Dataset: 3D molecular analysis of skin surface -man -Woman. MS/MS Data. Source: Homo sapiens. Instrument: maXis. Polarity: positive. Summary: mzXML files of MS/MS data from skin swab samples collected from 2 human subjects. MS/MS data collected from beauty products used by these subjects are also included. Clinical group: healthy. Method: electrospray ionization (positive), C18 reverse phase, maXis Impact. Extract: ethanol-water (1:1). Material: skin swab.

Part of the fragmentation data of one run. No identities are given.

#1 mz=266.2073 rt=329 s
78.8867 29
99.0784 41
109.1026 42
160.1401 37
184.8147 34
185.1233 34
237.1088 50
238.1427 31
247.1642 20
266.2099 100

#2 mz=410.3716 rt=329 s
109.1006 22
147.0792 21
197.0959 24
239.2404 21
290.1549 22
297.1875 20
315.1726 18
382.2419 24
393.3460 19
410.3776 100

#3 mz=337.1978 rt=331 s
139.0338 48
152.0763 41
211.1724 46
213.1118 44
224.0482 43
233.1930 37
243.1070 42
262.9952 39
294.1417 39
335.2172 100

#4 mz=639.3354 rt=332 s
269.1995 25
345.0006 24
424.2604 24
499.2822 24
528.4056 26
546.0871 25
561.2883 29
623.8270 28
637.4121 33
639.3355 100

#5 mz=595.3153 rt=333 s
293.1459 63
300.2979 62
365.1909 57
378.0046 60
379.2129 57
430.8820 59
559.2391 64
586.2631 61
593.3340 100
595.3074 76

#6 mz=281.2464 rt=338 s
105.0639 74
107.0871 97
123.1135 91
129.0691 78
132.0939 97
135.1210 85
210.1873 74
219.2068 76
252.2717 100
279.1647 74

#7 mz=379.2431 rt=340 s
123.0450 45
167.1463 38
168.0740 47
229.1231 45
247.1422 46
264.2555 38
345.2408 38
363.2574 40
377.2358 38
379.2457 100

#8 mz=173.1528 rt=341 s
96.0490 67
100.9854 87
150.0168 70
156.0611 100

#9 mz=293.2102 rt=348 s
117.0679 31
149.0942 35
151.1120 35
159.1166 32
160.1346 100
177.1407 39
230.1968 39
231.1672 36
276.2097 48
293.2059 84

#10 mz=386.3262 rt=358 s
255.0802 14
263.0598 15
269.2353 15
274.7265 15
296.3268 15
319.1461 16
338.7556 15
367.2550 19
381.1258 15
386.3245 100

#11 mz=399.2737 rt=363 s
114.1214 31
136.9227 28
140.8302 29
296.2942 100
297.3007 75
342.1820 42
344.1582 39
358.1527 38
367.7282 34
383.2269 29

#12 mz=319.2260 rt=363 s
128.9561 29
191.0957 33
245.1937 32
250.2149 27
263.2406 33
277.1433 32
279.0318 29
299.2325 30
317.1689 31
319.2254 100

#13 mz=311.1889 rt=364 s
143.0003 51
153.0598 58
247.2050 51
263.0794 64
271.1592 60
277.1501 52
291.1934 100
293.2027 57
301.1776 58
309.1811 67

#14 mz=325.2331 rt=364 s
167.0822 47
203.1010 49
223.8042 49
231.2189 43
248.0161 64
270.0981 48
282.2662 42
285.2807 100
287.1827 44
325.2360 79

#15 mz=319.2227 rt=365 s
95.0840 49
151.1159 56
226.9265 41
241.1438 42
258.1892 46
299.2052 71
302.2909 61
317.1722 57
317.2035 62
319.2246 100

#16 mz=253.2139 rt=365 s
109.0965 44
111.1118 52
113.0906 49
119.0831 41
141.1281 73
163.1445 100
190.0600 42
217.1961 37
219.2100 43
235.2005 51

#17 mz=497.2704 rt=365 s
149.1309 34
161.0634 25
227.7908 26
362.2116 26
365.1482 45
392.2212 32
494.3186 34
495.3517 34
495.4344 27
497.2709 100

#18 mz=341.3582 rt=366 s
157.1047 20
279.2516 24
283.1196 26
296.2898 42
321.2192 17
324.1867 22
339.1888 19
339.2549 21
339.3351 25
341.3533 100

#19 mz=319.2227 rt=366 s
106.0845 13
118.8406 12
261.1269 13
279.2582 16
282.0255 11
299.2190 11
316.3262 12
317.1089 12
317.1763 11
319.2259 100

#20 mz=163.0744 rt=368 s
87.0701 23
105.0332 24
106.0352 18
131.0529 27
132.0669 22
145.0155 16
147.0892 24
148.0995 28
149.0991 20
163.0757 100

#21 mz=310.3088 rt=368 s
83.9761 73
165.0942 100
178.0778 73
221.0303 73
236.2086 82
238.9973 89
258.8610 71
263.1503 73
277.2196 82
308.2507 79

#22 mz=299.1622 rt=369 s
137.0625 10
153.0670 12
235.1758 11
237.2344 14
256.3119 17
257.2441 28
275.2646 12
277.9656 10
283.2800 10
299.1616 100

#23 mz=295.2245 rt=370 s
123.1140 40
131.0838 45
137.1301 42
160.1344 100
221.1126 70
237.2313 53
245.0753 46
265.1849 56
275.1061 41
293.2385 72

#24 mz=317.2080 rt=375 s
80.0844 16
135.1122 20
222.1515 19
245.1126 16
266.1386 16
273.9815 16
277.1830 21
310.3122 17
315.2220 16
317.2101 100

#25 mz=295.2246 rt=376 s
124.0782 28
125.8626 31
135.1168 28
160.1335 85
179.1463 28
223.1375 29
259.2111 27
277.2118 68
293.2406 46
295.2247 100

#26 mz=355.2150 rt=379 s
107.0702 100
123.1267 60
124.9888 49
141.1017 44
187.0294 47
275.2567 52
303.3121 54
338.3381 67
353.2597 55
353.3461 73

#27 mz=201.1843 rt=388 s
115.0759 11
115.1143 9
117.1023 10
145.1064 8
158.9609 9
159.1340 8
161.0934 10
170.1028 10
179.0989 9
201.1850 100

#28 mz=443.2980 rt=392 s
227.0581 11
252.1484 12
254.1275 11
347.1961 12
356.1572 11
364.3089 16
411.2555 15
441.2666 45
441.7639 37
443.2950 100

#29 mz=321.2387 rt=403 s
112.0262 44
227.0641 37
230.2240 44
253.1417 39
267.1851 41
278.3041 38
287.1352 39
314.2584 38
319.2272 100
321.2393 92

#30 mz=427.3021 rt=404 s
107.0851 16
123.1201 19
135.1206 16
295.1118 17
311.2922 19
314.2019 17
324.3266 30
424.3171 18
424.8029 16
427.3041 100

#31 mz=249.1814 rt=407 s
91.0481 64
187.0046 76
203.0526 80
206.1242 100
207.2316 66
215.1212 75
247.1203 76

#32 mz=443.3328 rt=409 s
127.1474 12
171.1323 11
185.0986 11
265.2369 11
311.3014 10
322.2216 11
404.2102 12
423.7557 11
441.3376 11
443.3309 100

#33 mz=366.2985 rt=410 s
109.0630 41
115.0801 36
131.0004 42
195.1307 30
221.0285 45
239.0647 31
332.2990 32
349.3054 40
364.2363 38
366.2985 100

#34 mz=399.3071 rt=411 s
97.1032 10
130.0500 9
219.2097 9
237.2189 9
307.1718 12
309.2787 12
338.2758 9
339.2575 10
356.6982 10
399.3047 100

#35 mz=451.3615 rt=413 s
117.9591 79
155.1003 65
181.0836 68
211.2014 64
258.2561 61
283.1788 100
355.2811 65
356.2550 61
408.2823 67
441.2177 67

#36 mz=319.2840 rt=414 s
113.1307 75
133.0794 83
137.1301 57
151.0937 62
175.1155 72
236.7870 58
299.1429 70
300.9149 58
317.2003 100
319.2813 67

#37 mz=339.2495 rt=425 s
98.9495 12
103.8697 9
159.1064 8
199.0199 9
235.1176 9
245.1529 10
286.0332 8
300.1348 9
337.1032 20
339.2515 100

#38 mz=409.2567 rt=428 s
113.0375 23
181.0834 19
256.2225 23
275.2049 21
317.2041 24
321.8896 20
325.2779 23
378.3392 24
407.2682 20
409.2598 100

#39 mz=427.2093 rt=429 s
95.1323 7
144.9506 5
161.9762 5
167.1085 6
217.1635 7
311.2918 13
386.1621 5
387.7673 5
425.2197 6
427.2107 100

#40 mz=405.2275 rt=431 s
131.0028 34
215.0833 29
266.2263 28
268.1694 31
293.2105 27
325.2726 100
326.2751 68
339.1220 33
357.2022 45
385.0915 29

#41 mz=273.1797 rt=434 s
123.1157 22
132.1099 22
147.0743 18
149.9582 26
211.2100 31
212.2104 29
229.2140 19
230.2191 100
231.2197 27
273.1792 96

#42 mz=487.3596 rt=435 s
95.0824 4
147.1153 5
299.2289 4
362.6885 4
375.1733 4
469.3353 5
481.5119 5
485.1124 10
485.2937 5
487.3605 100

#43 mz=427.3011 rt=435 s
150.1044 14
151.0985 12
249.1300 17
347.3110 13
368.2434 14
381.2889 12
383.2462 13
387.8105 13
411.3522 14
427.3075 100

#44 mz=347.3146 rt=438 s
113.1349 98
133.0840 91
145.0969 77
151.0964 100
241.2579 70
306.0984 96
319.1888 87
336.7110 100
345.1187 75
345.1668 75

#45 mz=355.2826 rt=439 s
239.2342 8
245.2234 10
303.3022 11
313.2970 16
321.3104 12
331.3042 9
338.3410 100
339.3456 21
353.2646 32
355.2822 72

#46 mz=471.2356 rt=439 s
144.0727 3
199.0089 3
264.1942 3
297.0915 3
303.0143 3
436.2362 3
439.2635 3
468.4109 4
469.3861 4
471.2389 100

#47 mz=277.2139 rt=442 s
149.0221 74
163.1080 39
203.1462 56
220.1212 58
234.1362 39
257.0708 37
258.2401 37
275.1091 49
275.1358 40
277.2160 100

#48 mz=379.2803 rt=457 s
98.9713 12
204.1458 13
220.9546 11
248.1600 18
274.0407 12
299.1634 11
312.0219 13
361.2420 12
377.3119 11
379.2804 100

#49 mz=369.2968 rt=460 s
94.9655 3
153.9473 3
217.0727 5
227.0341 3
233.1474 3
259.2452 3
263.2309 3
312.1520 3
326.9298 3
369.2964 100

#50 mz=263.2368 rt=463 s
121.1011 28
123.0803 42
124.1181 29
131.0028 31
133.1012 31
149.1817 31
221.0760 25
245.2242 47
261.1308 88
263.2337 100

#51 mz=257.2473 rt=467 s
96.0935 28
103.0741 26
109.0982 25
133.0380 27
137.1339 32
138.1317 27
151.1498 28
215.1941 26
221.2257 31
257.2438 100

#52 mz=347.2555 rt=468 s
176.8156 3
190.0076 3
218.7619 4
246.7605 5
254.2479 3
306.2619 4
335.2151 4
345.0794 5
345.2849 4
347.2560 100

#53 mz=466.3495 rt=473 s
147.1203 6
223.0990 7
295.2249 6
383.3199 14
407.3242 6
445.3915 6
446.3542 6
463.3279 7
464.3051 10
466.3502 100

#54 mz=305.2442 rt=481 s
191.0271 68
223.7801 7
241.8610 42
249.1078 37
265.2075 49
289.1351 55
303.1096 35
305.2441 100

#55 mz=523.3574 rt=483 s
170.9971 6
325.2443 7
339.2980 6
382.2924 7
493.5882 7
494.6854 6
517.3874 6
520.3377 6
521.3416 46
523.3597 100

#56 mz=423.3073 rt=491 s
191.1837 11
205.0513 8
291.2169 7
340.1455 9
367.2475 9
369.4515 11
385.2752 7
405.2999 8
420.0892 8
423.3053 100

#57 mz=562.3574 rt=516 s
336.2108 13
352.2542 14
525.3628 12
532.3618 100
532.8596 60
533.3625 16
540.3580 14
559.4116 16
560.3770 23
562.3575 82

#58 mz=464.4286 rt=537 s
197.2290 32
255.2606 36
269.3300 28
313.2430 23
313.3091 63
327.0702 24
335.2335 22
372.9215 22
447.4031 100
448.4097 41

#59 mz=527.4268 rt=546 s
228.1598 5
259.0783 6
336.2250 6
372.1605 5
387.9551 5
434.9394 7
469.4038 5
525.2823 14
525.8503 5
527.4262 100

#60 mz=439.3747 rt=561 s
114.0873 9
146.1078 6
203.9098 6
268.9608 7
275.1090 7
302.9376 6
375.2000 6
381.3352 6
437.2281 23
439.3762 100
